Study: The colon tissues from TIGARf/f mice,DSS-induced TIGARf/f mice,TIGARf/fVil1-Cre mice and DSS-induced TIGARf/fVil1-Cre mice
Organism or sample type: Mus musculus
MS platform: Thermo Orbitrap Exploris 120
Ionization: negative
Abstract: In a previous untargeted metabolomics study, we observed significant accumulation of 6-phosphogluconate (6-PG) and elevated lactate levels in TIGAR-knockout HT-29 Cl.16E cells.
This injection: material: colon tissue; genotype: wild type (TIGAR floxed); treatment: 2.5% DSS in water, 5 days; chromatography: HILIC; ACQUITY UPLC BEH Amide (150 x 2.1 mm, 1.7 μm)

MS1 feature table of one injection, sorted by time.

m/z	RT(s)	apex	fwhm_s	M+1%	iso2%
166.984	685	3.7e5	93	-	-
116.972	687	1.3e5	3	-	-
116.929	687	4.5e5	24	-	-
272.883	687	1.4e5	33	-	-
112.986	688	4.2e5	7	-	-
73.029	688	1.3e5	1	-	-
387.026	689	1.3e5	170	-	-
112.986	689	4.0e5	7	-	-
93.021	690	1.6e5	2	-	-
143.991	691	4.2e5	3	-	-
85.004	691	4.5e5	11	-	-
94.981	692	2.5e5	12	-	-
417.322	693	1.7e5	3	24	-
83.025	693	1.5e5	7	-	-
89.024	694	2.2e5	4	-	-
112.986	697	3.9e5	2	-	-
83.025	697	1.4e5	2	-	-
93.021	698	1.7e5	5	-	-
143.991	698	4.5e5	14	-	-
89.024	699	1.8e5	4	-	-
116.973	699	1.5e5	14	-	-
83.025	699	1.4e5	6	-	-
410.987	699	1.3e5	34	-	-
112.986	699	4.0e5	4	-	-
223.020	699	1.4e5	222	-	-
116.929	700	3.6e5	6	-	-
73.030	700	1.4e5	13	-	-
101.061	700	1.4e5	7	-	-
99.006	700	1.2e5	20	-	-
94.981	700	2.4e5	5	-	-
119.947	701	1.6e5	9	-	-
112.986	703	3.7e5	6	-	-
93.021	703	1.6e5	4	-	-
85.004	704	4.2e5	5	-	-
116.973	705	1.4e5	6	-	-
328.984	705	1.4e5	34	-	-
116.929	705	3.5e5	2	-	-
85.004	708	4.1e5	2	-	-
93.021	708	1.6e5	4	-	-
73.029	708	1.5e5	5	-	-
116.929	708	3.4e5	6	-	-
93.021	710	1.6e5	3	-	-
116.973	710	1.3e5	13	-	-
119.947	711	2.1e5	9	-	-
85.004	712	4.9e5	5	-	-
246.981	713	1.8e5	33	-	-
613.463	714	4.3e5	4	48	11
93.021	714	1.8e5	3	-	-
101.061	715	1.9e5	16	-	-
119.947	715	2.1e5	5	-	-
73.029	721	1.6e5	4	-	-
94.981	721	4.1e5	19	-	-
93.021	722	1.8e5	6	-	-
101.061	722	2.0e5	7	-	-
119.947	723	2.4e5	5	-	-
94.981	724	4.2e5	2	-	-
655.552	724	1.6e5	4	44	11
73.029	724	1.7e5	4	-	-
85.004	725	6.5e5	12	-	-
93.021	727	1.8e5	5	-	-
94.981	727	5.0e5	5	-	-
101.061	728	2.2e5	2	-	-
119.947	729	2.6e5	8	-	-
243.899	729	1.9e5	28	-	-
73.029	730	1.9e5	5	-	-
120.032	733	3.3e5	53	-	-
73.029	734	2.2e5	3	-	-
135.020	736	1.8e5	41	-	-
73.029	736	2.2e5	3	-	-
242.985	737	2.4e5	85	-	-
73.030	738	2.4e5	1	-	-
76.970	740	1.9e5	26	-	-
120.032	741	3.1e5	3	-	-
374.879	742	1.8e5	25	-	-
212.075	742	3.1e5	85	-	-
161.914	743	1.6e5	21	-	-
168.989	743	8.9e5	90	4	-
478.974	743	1.3e5	48	-	-
73.029	743	3.0e5	5	-	-
119.947	745	3.2e5	14	-	-
73.029	746	3.2e5	3	-	-
119.947	747	3.1e5	17	-	-
101.061	747	3.0e5	21	-	-
160.935	748	1.3e5	19	-	-
417.872	749	2.5e5	19	-	-
587.828	749	2.6e5	17	-	-
85.004	750	1.0e6	12	-	-
401.898	750	5.8e5	18	-	-
234.921	750	4.6e5	38	-	-
486.876	750	3.7e5	17	-	-
155.947	750	2.0e5	29	-	-
231.944	750	8.5e5	25	-	-
258.958	750	3.5e5	26	-	-
672.805	750	1.7e5	12	-	-
757.783	750	1.4e5	10	-	-
335.938	750	1.4e5	23	-	-
314.873	751	2.5e5	47	-	-
280.997	751	1.6e5	16	-	-
416.887	751	1.6e5	32	-	-
120.032	751	3.5e5	26	-	-
274.972	751	2.1e5	23	-	-
434.861	751	2.0e5	24	-	-
332.884	751	1.9e5	49	-	-
197.993	751	1.5e5	24	-	-
656.832	751	1.5e5	12	-	-
278.997	751	1.4e5	47	-	-
571.854	751	2.8e5	17	-	-
334.938	752	5.4e5	34	-	-
178.984	752	3.4e5	34	-	-
294.888	752	2.4e5	23	-	-
254.907	752	5.3e5	50	-	-
299.008	752	4.4e5	27	-	-
374.894	752	4.2e5	54	-	-
257.960	752	4.0e5	31	-	-
502.850	752	3.2e5	16	-	-
173.957	752	1.9e5	37	-	-
174.954	752	1.7e5	44	-	-
293.891	752	3.5e5	28	-	-
182.964	752	2.4e5	26	-	-
392.850	752	2.1e5	26	28	23
356.920	752	1.5e5	37	-	-
156.944	753	1.3e5	33	-	-
76.970	753	7.2e5	15	-	-
233.924	753	6.0e5	34	-	-
338.964	753	5.5e5	48	-	-
310.902	753	3.4e5	31	-	-
221.031	753	4.0e5	35	-	-
316.921	753	3.2e5	20	-	-
278.943	753	2.2e5	37	-	-
176.984	754	1.8e5	48	-	-
101.061	754	3.3e5	9	-	-
166.984	756	1.8e5	25	-	-
363.000	756	1.5e5	43	-	-
398.931	756	2.3e5	47	-	-
73.029	756	5.4e5	10	-	-
93.009	758	2.3e5	22	-	-
155.002	759	2.1e5	50	-	-
337.311	760	2.3e5	45	-	-
435.359	761	4.2e5	47	-	-
273.134	761	1.3e5	53	-	-
101.061	761	3.3e5	4	-	-
76.970	762	5.7e5	28	-	-
101.061	763	3.3e5	3	-	-
78.919	764	2.6e5	45	-	-
83.025	765	1.7e5	136	-	-
201.020	765	1.7e5	47	-	-
436.362	766	1.3e5	46	-	-
157.123	767	4.7e5	45	13	-
101.061	767	3.9e5	7	-	-
407.327	767	3.1e5	46	31	-
199.170	768	3.4e5	45	-	-
269.249	768	1.5e5	47	-	-
93.021	769	2.2e5	103	-	-
227.202	769	4.1e5	46	-	-
236.105	769	1.9e5	41	-	-
171.139	770	2.1e5	46	-	-
438.923	770	1.4e5	53	-	-
249.150	770	8.9e5	152	-	-
312.172	770	3.0e5	52	-	-
349.205	770	1.3e5	44	-	-
269.140	771	2.2e5	49	-	-
166.062	771	1.4e5	95	-	-
101.061	772	3.6e5	3	-	-
115.076	772	1.8e5	42	-	-
379.296	775	2.4e5	46	29	-
337.206	775	2.3e5	48	-	-
253.145	775	6.2e5	150	-	-
177.092	775	1.3e5	41	-	-
101.061	776	3.4e5	3	-	-
427.285	777	1.7e5	46	-	-
242.176	777	2.1e5	34	-	-
101.061	779	3.7e5	3	-	-
256.236	779	7.0e5	51	11	-
206.163	779	2.4e5	62	-	-
241.217	779	1.8e5	46	-	-
117.929	780	4.4e5	34	-	-
276.030	780	2.2e5	75	-	-
171.103	780	2.1e5	40	-	-
320.221	780	1.4e5	35	-	-
144.111	781	1.3e5	43	-	-
101.061	782	3.5e5	1	-	-
85.004	782	1.1e6	13	-	-
350.139	783	1.3e5	60	-	-
294.179	783	1.6e5	46	-	-
327.180	784	1.5e5	46	-	-
101.061	784	3.6e5	6	-	-
239.128	786	1.9e5	49	-	-
353.200	787	2.1e5	44	-	-
399.217	787	1.8e5	46	-	-
284.268	787	3.4e5	52	-	-
101.061	788	3.7e5	26	-	-
111.020	789	1.4e5	97	-	-
155.033	792	2.0e5	21	-	-
290.140	792	1.5e5	44	-	-
225.111	792	4.5e5	77	-	-
115.040	793	1.7e5	2	-	-
186.114	793	2.6e5	1	-	-
360.945	793	2.7e5	63	20	-
314.928	794	7.9e5	59	-	-
336.910	794	7.6e5	45	17	13
117.929	794	5.8e5	11	-	-
124.002	794	4.1e5	14	-	-
276.943	794	3.5e5	52	-	-
396.876	794	2.3e5	56	25	17
414.886	794	1.6e5	20	27	-
418.913	794	2.6e5	19	-	-
358.891	794	2.3e5	21	-	-
436.869	794	1.3e5	7	-	-
358.945	795	5.0e5	51	16	-
114.934	795	2.5e5	44	-	-
254.961	795	2.2e5	82	-	-
396.931	795	1.8e5	14	-	-
456.843	795	1.5e5	54	-	-
315.927	795	1.4e5	52	-	-
440.895	795	1.4e5	25	-	-
440.949	795	2.7e5	34	-	-
442.949	795	1.4e5	27	-	-
117.929	796	5.6e5	5	-	-
114.934	796	2.6e5	10	-	-
374.918	798	1.5e5	41	-	-
119.017	800	5.6e5	3	-	-
117.929	801	5.5e5	2	-	-
198.904	801	3.0e5	16	-	-
120.032	803	3.8e5	44	-	-
244.897	803	4.3e5	18	-	-
117.929	805	5.6e5	8	-	-
119.017	805	5.5e5	6	-	-
456.923	806	1.3e5	56	-	-
119.947	812	2.8e5	7	-	-
120.032	813	3.4e5	5	-	-
120.032	819	3.3e5	11	-	-
114.934	819	2.5e5	14	-	-
119.017	819	5.5e5	6	-	-
73.029	819	3.9e5	7	-	-
119.947	820	3.3e5	9	-	-
117.929	821	5.5e5	18	-	-
119.947	824	3.2e5	3	-	-
119.017	827	4.8e5	5	-	-
120.032	828	3.2e5	2	-	-
119.017	829	5.0e5	2	9	-
119.017	831	4.7e5	3	-	-
119.947	831	3.4e5	7	-	-
119.017	833	5.2e5	1	-	-
117.929	835	5.8e5	8	-	-
119.947	836	3.7e5	4	-	-
117.929	841	5.8e5	5	-	-
119.017	841	5.1e5	6	-	-
117.929	844	5.9e5	8	-	-
119.947	844	3.8e5	8	-	-
119.947	848	4.0e5	8	-	-
117.929	851	5.6e5	3	-	-
120.032	852	3.6e5	53	-	-
119.947	854	3.8e5	4	-	-
117.929	858	6.0e5	8	-	-
119.017	858	4.6e5	6	-	-
119.947	859	3.9e5	6	-	-
119.017	861	4.4e5	2	-	-
114.934	866	2.9e5	21	-	-
78.919	867	2.4e5	80	-	-
119.017	868	4.8e5	10	-	-
119.017	876	4.5e5	6	-	-
119.947	878	4.2e5	36	-	-
119.017	885	5.1e5	8	-	-
117.929	886	6.4e5	37	-	-
119.017	893	4.4e5	9	8	-
